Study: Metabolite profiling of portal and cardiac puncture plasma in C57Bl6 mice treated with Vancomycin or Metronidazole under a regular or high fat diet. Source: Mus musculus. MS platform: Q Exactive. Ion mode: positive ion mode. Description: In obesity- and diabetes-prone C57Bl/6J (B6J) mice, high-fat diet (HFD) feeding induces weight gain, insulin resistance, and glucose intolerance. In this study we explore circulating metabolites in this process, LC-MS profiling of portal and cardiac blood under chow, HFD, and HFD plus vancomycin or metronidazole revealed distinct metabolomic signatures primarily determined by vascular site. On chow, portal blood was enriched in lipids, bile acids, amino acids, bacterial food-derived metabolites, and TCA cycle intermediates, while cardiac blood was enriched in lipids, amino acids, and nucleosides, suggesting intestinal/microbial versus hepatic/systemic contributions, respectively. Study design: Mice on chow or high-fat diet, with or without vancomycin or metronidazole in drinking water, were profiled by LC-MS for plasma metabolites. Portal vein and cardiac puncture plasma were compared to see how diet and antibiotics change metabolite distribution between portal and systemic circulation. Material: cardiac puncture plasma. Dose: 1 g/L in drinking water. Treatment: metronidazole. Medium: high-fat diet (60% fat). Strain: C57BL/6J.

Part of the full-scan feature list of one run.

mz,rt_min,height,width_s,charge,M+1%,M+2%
72.080,0.34,2.5e5,2,-,-,-
204.048,0.35,1.9e6,69,1,9,5
188.211,0.35,4.0e5,2,1,10,-
104.106,0.35,3.3e5,1,-,-,-
268.272,0.35,2.8e5,2,-,-,-
203.051,0.35,2.5e5,1,-,-,-
126.021,0.35,2.3e5,1,-,-,-
80.947,0.35,1.8e5,2,-,-,-
171.184,0.35,1.9e6,2,1,11,-
141.138,0.35,1.3e6,2,1,10,-
117.138,0.35,1.1e6,3,-,-,-
186.195,0.35,9.1e5,2,1,12,-
118.122,0.35,7.5e5,2,-,-,-
184.984,0.35,7.0e5,66,-,-,-
111.091,0.35,6.9e5,1,-,-,-
187.216,0.35,6.4e5,1,1,11,6
284.204,0.35,5.5e5,6,1,16,-
212.211,0.35,5.2e5,2,1,11,-
130.158,0.35,5.1e5,2,-,-,-
216.242,0.35,5.1e5,2,1,16,-
88.075,0.35,4.9e5,2,-,-,-
244.273,0.35,4.7e5,1,-,-,-
116.106,0.35,4.6e5,3,-,-,-
187.179,0.35,4.4e5,2,1,9,-
87.091,0.35,3.5e5,2,-,-,-
212.073,0.35,3.2e5,3,1,11,48
184.180,0.35,3.1e5,2,-,-,-
146.153,0.35,3.1e5,2,-,-,-
161.164,0.35,2.9e5,2,-,-,-
270.288,0.35,2.3e5,2,-,-,-
202.229,0.35,2.2e5,1,-,-,-
328.230,0.35,2.0e5,4,-,-,-
157.169,0.35,2.0e5,2,-,-,-
156.148,0.35,2.0e5,2,-,-,-
113.107,0.35,2.0e5,2,-,-,-
118.085,0.35,1.7e5,66,-,-,-
240.179,0.36,1.1e6,8,1,11,-
118.064,0.36,4.3e5,4,1,14,-
86.096,0.36,3.6e5,3,-,-,-
74.094,0.36,3.1e5,2,-,-,-
143.153,0.36,2.0e5,2,-,-,-
140.995,0.36,1.7e5,59,-,-,-
75.099,0.37,2.5e6,1,-,-,-
163.132,0.38,1.0e6,11,1,10,-
135.101,0.38,4.2e5,65,-,-,-
186.980,0.39,2.8e5,66,-,-,-
196.153,0.40,5.7e5,23,1,13,-
75.099,0.42,7.2e5,1,-,-,-
74.097,0.42,2.2e5,1,-,-,-
296.043,0.43,5.8e5,13,-,-,-
117.138,0.45,3.2e5,14,-,-,-
114.091,0.47,2.6e5,9,-,-,-
79.021,0.50,1.5e6,4,-,-,-
79.021,0.53,1.3e6,1,-,-,-
163.132,0.54,9.0e5,3,-,-,-
75.099,0.54,2.3e5,8,-,-,-
114.091,0.57,2.6e5,5,-,-,-
163.132,0.59,8.8e5,2,-,-,-
144.981,0.60,8.3e5,2,1,6,61
79.021,0.61,1.4e6,3,-,-,-
171.148,0.61,5.5e5,2,-,-,-
163.132,0.62,8.7e5,3,-,-,-
79.021,0.66,1.5e6,4,-,-,-
130.060,0.66,3.9e5,14,-,-,-
74.096,0.68,2.1e6,1,-,-,-
79.021,0.70,1.5e6,3,-,-,-
163.132,0.72,8.7e5,4,-,-,-
79.021,0.74,1.6e6,3,-,-,-
111.020,0.74,1.8e5,21,-,-,-
85.039,0.78,2.3e5,25,-,-,-
163.132,0.80,8.7e5,13,-,-,-
226.011,0.81,1.8e5,63,-,-,-
86.096,0.82,3.4e5,2,-,-,-
111.020,0.83,3.4e5,9,-,-,-
79.021,0.84,1.4e6,3,-,-,-
79.021,0.85,1.3e6,2,-,-,-
102.127,0.88,2.5e5,8,-,-,-
79.021,0.89,1.4e6,2,-,-,-
171.148,0.89,6.2e5,10,-,-,-
173.077,0.89,4.1e5,26,-,-,-
171.148,0.92,5.6e5,3,-,-,-
130.060,0.94,5.3e5,23,-,-,-
223.987,0.94,4.4e5,41,-,-,-
79.021,0.94,1.3e6,1,-,-,-
79.021,0.95,1.1e6,2,-,-,-
177.038,0.98,5.2e5,6,1,7,-
194.065,0.98,4.0e5,6,1,7,-
266.031,0.99,2.2e5,7,-,-,-
79.021,1.00,1.3e6,11,-,-,-
163.132,1.04,8.2e5,4,-,-,-
171.148,1.04,6.1e5,12,-,-,-
196.125,1.05,2.3e5,70,-,-,-
211.111,1.05,1.8e5,6,1,17,15
250.036,1.05,2.6e6,7,1,8,5
134.059,1.05,3.1e5,7,-,-,-
102.127,1.05,1.9e5,28,-,-,-
111.020,1.06,2.8e5,31,-,-,-
254.991,1.06,2.9e5,7,1,10,6
144.981,1.07,3.0e5,1,-,-,-
369.349,1.10,1.5e6,6,1,31,4
151.096,1.10,2.0e6,54,-,-,-
168.122,1.14,4.3e5,51,-,-,-
268.021,1.16,2.1e5,7,1,10,-
364.339,1.18,1.7e5,5,1,25,-
250.986,1.19,1.4e6,19,1,2,-
296.043,1.19,3.4e5,11,-,-,-
473.954,1.19,2.8e5,3,-,-,-
130.060,1.20,5.6e5,12,-,-,-
189.061,1.20,2.1e5,3,-,-,-
519.012,1.20,2.3e5,3,1,8,-
195.122,1.21,2.7e6,73,-,-,-
241.002,1.21,6.0e5,6,-,-,-
79.021,1.21,1.1e6,6,-,-,-
144.981,1.25,2.2e5,7,1,8,64
212.148,1.25,2.0e5,69,-,-,-
79.021,1.29,1.1e6,5,-,-,-
130.060,1.29,5.9e5,11,-,-,-
85.039,1.29,2.7e5,33,-,-,-
173.077,1.29,2.1e5,11,-,-,-
140.106,1.33,2.4e5,64,-,-,-
114.986,1.35,4.4e5,6,-,-,-
312.885,1.36,4.2e5,6,-,-,-
506.790,1.36,2.2e5,6,-,-,-
116.984,1.36,4.5e5,5,-,-,-
310.887,1.36,4.3e5,6,-,-,-
508.788,1.37,2.2e5,6,-,-,-
344.225,1.37,1.9e5,76,-,-,-
79.021,1.38,1.0e6,4,-,-,-
116.984,1.40,3.8e5,2,-,-,-
256.174,1.43,4.1e5,74,1,12,-
239.147,1.43,9.6e5,74,-,-,-
300.199,1.43,4.2e5,76,-,-,-
283.173,1.45,1.9e5,77,-,-,-
768.570,1.49,1.8e5,5,-,-,-
369.373,1.50,2.2e5,6,-,-,-
736.580,1.50,1.7e5,5,1,49,-
367.333,1.50,9.8e5,6,-,-,-
295.224,1.50,5.6e5,7,-,-,-
319.224,1.50,4.1e5,5,1,24,-
692.618,1.51,1.2e6,6,-,-,-
76.733,1.51,3.2e5,2,-,-,-
149.132,1.51,2.0e5,6,-,-,-
666.613,1.52,1.0e6,6,1,50,-
758.214,1.52,2.0e5,3,1,70,51
76.733,1.52,3.5e5,3,-,-,-
368.337,1.52,2.9e5,6,-,-,-
670.556,1.52,2.5e5,5,1,53,12
76.845,1.52,1.7e5,6,-,-,-
532.436,1.53,5.1e5,4,1,31,-
776.223,1.53,3.8e5,3,1,70,52
688.596,1.53,3.5e5,5,1,55,-
698.585,1.53,3.1e5,5,-,-,-
243.209,1.53,2.7e5,6,-,-,-
693.622,1.53,2.4e5,6,-,-,-
712.602,1.53,2.3e5,4,1,47,-
76.732,1.53,2.0e5,5,-,-,-
658.536,1.53,5.9e5,5,1,44,-
161.131,1.53,3.8e5,6,1,17,-
684.197,1.53,3.7e5,4,1,67,39
636.551,1.53,3.6e5,5,1,42,-
660.551,1.53,3.1e5,5,1,48,-
147.116,1.53,2.4e5,6,1,15,-
515.410,1.53,2.0e5,4,-,-,-
219.209,1.53,1.7e5,6,-,-,-
680.474,1.53,2.1e6,5,1,50,12
219.173,1.53,5.3e5,5,1,16,-
610.179,1.53,4.2e5,4,1,56,36
544.454,1.53,3.0e5,5,-,-,-
175.147,1.53,3.0e5,6,1,13,-
684.572,1.53,2.2e5,4,-,-,-
538.160,1.53,2.1e5,3,1,29,-
339.287,1.53,2.0e5,5,1,26,-
702.206,1.54,5.6e5,4,1,62,51
516.423,1.54,4.4e5,5,-,-,-
682.533,1.54,2.4e5,5,1,52,-
337.271,1.54,1.8e5,6,-,-,-
536.162,1.55,6.2e5,4,1,53,-
708.505,1.55,2.2e5,6,-,-,-
628.189,1.55,6.6e5,3,1,54,41
144.981,1.55,6.5e5,1,-,-,-
621.305,1.55,5.4e5,4,-,-,-
131.533,1.55,5.3e5,2,-,-,-
146.979,1.55,2.7e5,1,-,-,-
132.530,1.55,2.0e5,1,-,-,-
517.427,1.55,1.7e5,5,1,25,-
638.332,1.56,7.8e5,5,1,36,7
634.535,1.56,3.0e5,5,-,-,-
419.313,1.57,8.9e5,4,1,26,-
554.172,1.57,6.2e5,3,1,47,39
682.357,1.57,5.3e5,4,1,39,10
447.344,1.57,4.9e5,6,1,31,-
488.391,1.57,3.3e5,7,1,31,-
371.313,1.57,2.7e5,6,1,23,-
622.309,1.57,2.1e5,5,-,-,-
531.271,1.58,2.1e6,4,1,35,8
548.298,1.58,1.7e6,4,1,36,9
371.098,1.58,9.3e5,4,1,29,18
392.285,1.58,3.2e5,4,-,-,-
409.181,1.58,2.5e5,4,1,23,35
445.117,1.58,2.0e5,5,1,38,23
363.250,1.58,8.9e5,5,-,-,-
223.062,1.58,4.3e5,5,-,-,-
393.203,1.58,4.0e5,4,1,21,-
72.701,1.58,3.6e5,5,-,-,-
72.700,1.58,1.9e5,5,-,-,-
297.080,1.59,2.4e5,4,-,-,-
745.509,1.59,2.3e5,4,-,-,-
576.328,1.59,2.0e5,5,1,44,-
463.128,1.60,2.5e5,4,1,45,24
364.254,1.60,2.0e5,4,-,-,-
420.329,1.61,6.5e5,4,1,26,-
377.226,1.61,5.0e5,4,-,-,-
447.381,1.61,1.7e5,4,-,-,-
403.230,1.61,5.1e5,4,1,24,-
431.349,1.61,3.7e5,4,1,27,-
475.376,1.61,2.3e5,6,1,33,-
600.443,1.61,1.9e5,5,-,-,-
461.396,1.61,1.8e5,4,-,-,-
172.114,1.62,2.2e6,5,1,9,5
279.230,1.62,7.4e5,7,-,-,-
353.118,1.62,4.4e5,4,1,17,19
474.376,1.62,2.7e5,5,-,-,-
277.214,1.62,2.6e5,9,-,-,-
572.412,1.62,2.6e5,5,-,-,-
186.075,1.62,2.1e5,7,-,-,-
558.396,1.62,1.8e5,5,1,38,-
432.329,1.62,1.3e6,3,1,27,5
415.303,1.62,1.2e6,3,1,20,-
204.086,1.62,8.9e5,5,-,-,-
446.345,1.62,3.3e5,4,-,-,-
397.292,1.62,2.7e5,4,-,-,-
788.280,1.62,2.2e5,4,1,37,-
618.416,1.62,1.9e5,4,1,43,-
317.266,1.62,1.7e5,5,-,-,-
718.467,1.62,1.3e6,3,1,44,10
182.080,1.62,7.7e5,3,1,10,-
512.283,1.62,5.3e5,2,1,27,-
460.360,1.62,3.6e5,4,-,-,-
251.045,1.62,3.2e5,3,-,-,-
251.199,1.62,3.1e5,6,-,-,-
469.386,1.62,2.9e5,4,1,28,-
489.208,1.62,2.8e5,3,1,27,-
222.096,1.62,2.6e5,6,-,-,-
345.254,1.62,2.5e5,3,-,-,-
477.391,1.62,2.2e5,6,1,30,-
467.224,1.62,1.8e5,3,-,-,-
506.236,1.63,1.7e6,3,1,27,-
279.157,1.63,1.1e6,3,-,-,-
149.023,1.63,1.1e6,4,1,11,-
299.256,1.63,1.0e6,5,-,-,-
556.271,1.63,7.6e5,3,1,27,-
281.245,1.63,6.7e5,6,-,-,-
404.298,1.63,6.2e5,3,-,-,-
199.168,1.63,5.9e5,5,-,-,-
227.199,1.63,4.3e5,8,-,-,-
704.451,1.63,4.1e5,3,1,45,-
205.085,1.63,3.4e5,3,-,-,-
668.249,1.63,3.3e5,3,1,43,-
430.313,1.63,3.2e5,3,1,29,-
150.054,1.63,3.1e5,3,-,-,-
413.287,1.63,3.0e5,4,-,-,-
532.381,1.63,2.7e5,4,1,37,-
171.137,1.63,2.4e5,5,-,-,-
217.103,1.63,2.3e5,4,-,-,-
401.287,1.63,2.3e5,4,-,-,-
313.141,1.63,2.2e5,3,-,-,-
467.370,1.63,2.1e5,5,-,-,-
437.285,1.63,1.9e5,3,-,-,-
311.292,1.63,1.9e5,3,-,-,-
220.135,1.63,1.9e5,3,-,-,-
263.235,1.63,1.8e5,7,-,-,-
337.141,1.63,6.5e5,3,1,16,15
360.178,1.63,4.2e5,3,-,-,-
418.313,1.63,3.0e5,4,-,-,-
387.271,1.63,2.8e5,3,-,-,-
343.151,1.64,9.2e5,3,1,22,-
395.204,1.64,1.9e5,4,-,-,-
283.261,1.64,1.8e5,5,-,-,-
163.074,1.64,2.3e6,3,1,10,-
690.436,1.64,9.5e5,3,1,38,10
321.164,1.64,9.3e5,2,1,16,10
297.240,1.64,5.7e5,5,1,20,-
414.225,1.64,4.5e5,3,1,25,-
358.292,1.64,3.3e5,4,-,-,-
294.204,1.64,3.2e5,3,-,-,-
604.402,1.64,3.1e5,4,-,-,-
353.136,1.64,2.4e5,3,-,-,-
300.259,1.64,1.9e5,5,-,-,-
280.160,1.64,1.7e5,3,-,-,-
531.405,1.65,2.5e6,3,1,33,4
341.350,1.65,7.6e5,4,1,25,-
116.052,1.65,7.2e5,3,-,-,-
676.420,1.65,5.6e5,3,1,42,-
164.033,1.65,5.6e5,3,-,-,-
445.365,1.65,5.4e5,6,1,31,-
390.282,1.65,3.3e5,3,-,-,-
269.097,1.65,3.0e5,3,-,-,-
373.256,1.65,2.9e5,3,-,-,-
269.246,1.65,2.8e5,4,-,-,-
376.266,1.65,2.4e5,3,-,-,-
518.366,1.65,2.3e5,5,1,36,-
264.052,1.65,2.3e5,4,-,-,-
604.438,1.65,2.1e5,5,1,41,-
504.278,1.65,2.0e5,3,-,-,-
446.236,1.65,2.0e5,2,-,-,-
297.056,1.65,1.9e5,3,-,-,-
223.168,1.65,1.2e6,5,1,15,-
442.168,1.65,4.8e5,3,1,24,-
303.229,1.65,3.9e5,4,1,34,-
359.240,1.65,3.1e5,3,-,-,-
590.386,1.65,2.4e5,3,1,34,-
207.173,1.65,2.4e5,6,-,-,-
419.240,1.65,2.4e5,3,-,-,-
184.096,1.65,2.3e5,3,-,-,-
487.323,1.65,2.2e5,3,-,-,-
662.406,1.66,7.4e5,3,1,34,-
446.308,1.66,4.9e5,6,1,27,-
578.255,1.66,4.0e5,5,1,37,-
504.350,1.66,3.5e5,4,1,35,-
225.183,1.66,3.1e5,5,-,-,-
521.417,1.66,3.1e5,4,1,30,-
576.371,1.66,2.5e5,3,-,-,-
149.059,1.66,2.5e5,3,-,-,-
250.986,1.66,2.2e5,6,-,-,-
249.110,1.66,2.0e5,4,-,-,-
734.270,1.66,2.0e5,3,1,47,-
519.402,1.66,1.9e5,5,-,-,-
461.361,1.66,1.8e5,7,-,-,-
648.390,1.66,3.4e5,3,1,42,-
476.355,1.66,2.3e5,4,-,-,-
436.339,1.66,2.0e5,3,-,-,-
221.152,1.66,8.3e5,5,1,17,-
383.328,1.66,3.9e5,14,1,34,-
195.137,1.66,3.1e5,5,-,-,-
495.290,1.66,2.1e5,3,-,-,-
293.209,1.66,1.7e5,9,-,-,-
455.297,1.67,2.8e5,3,-,-,-
473.308,1.67,1.2e6,4,-,-,-
161.131,1.67,3.9e5,3,-,-,-
634.375,1.67,3.3e5,4,1,37,-
459.292,1.68,1.5e6,4,1,21,-
223.987,1.68,6.9e5,5,-,-,-
285.092,1.68,3.6e5,4,-,-,-
385.344,1.68,3.6e5,4,-,-,-
135.116,1.68,3.5e5,4,-,-,-
490.334,1.68,2.1e6,4,1,29,-
476.319,1.68,1.6e6,4,-,-,-
562.391,1.68,4.3e5,5,1,33,-
441.282,1.68,3.2e5,4,-,-,-
481.274,1.68,2.4e5,3,-,-,-
243.209,1.68,2.4e5,4,-,-,-
175.147,1.68,2.3e5,4,-,-,-
577.409,1.68,2.3e5,4,-,-,-
121.100,1.68,2.1e5,3,-,-,-
553.332,1.69,1.1e6,3,-,-,-
666.613,1.69,6.7e5,4,1,45,-
446.250,1.69,1.7e5,5,-,-,-
502.241,1.69,1.1e6,4,1,28,-
614.239,1.69,2.7e5,5,-,-,-
391.282,1.70,2.2e6,3,1,28,-
373.271,1.70,1.3e6,3,1,24,-
477.322,1.70,4.5e5,4,-,-,-
413.214,1.70,3.9e5,7,-,-,-
355.261,1.70,3.4e5,3,-,-,-
263.126,1.70,2.7e5,8,-,-,-
249.183,1.70,1.8e5,10,-,-,-
513.339,1.70,9.6e5,4,1,34,-
576.406,1.70,6.9e5,4,-,-,-
180.101,1.70,2.2e5,4,-,-,-
483.232,1.70,2.1e5,3,-,-,-
353.245,1.71,2.5e6,3,1,32,-
531.350,1.71,2.2e6,4,1,35,-
413.250,1.71,1.5e6,3,1,19,-
488.319,1.71,8.4e5,4,1,32,-
453.243,1.71,7.0e5,3,1,30,-
620.359,1.71,5.8e5,3,1,30,-
313.319,1.71,5.7e5,5,1,26,-
330.261,1.71,4.9e5,9,-,-,-
517.334,1.71,4.4e5,3,1,35,-
499.323,1.71,4.0e5,3,1,29,-
554.334,1.71,3.6e5,3,-,-,-
606.344,1.71,3.3e5,3,-,-,-
539.316,1.71,2.6e5,3,-,-,-
418.276,1.71,2.2e5,7,-,-,-
415.238,1.71,1.8e5,4,-,-,-
534.361,1.71,1.9e6,3,1,30,7
439.227,1.71,1.8e6,3,1,20,-
646.535,1.71,8.6e5,3,1,46,-
449.146,1.71,6.3e5,4,-,-,-
465.243,1.71,6.0e5,3,-,-,-
458.271,1.71,5.2e5,2,1,42,-
394.223,1.71,4.7e5,4,1,27,-
341.266,1.71,2.4e5,7,-,-,-
449.326,1.71,2.1e5,3,-,-,-
611.498,1.71,2.0e5,2,-,-,-
327.250,1.71,1.9e5,4,-,-,-
335.234,1.71,1.9e5,3,-,-,-
553.183,1.71,1.9e5,3,-,-,-
346.256,1.71,1.8e5,3,-,-,-
592.329,1.71,1.7e5,2,-,-,-
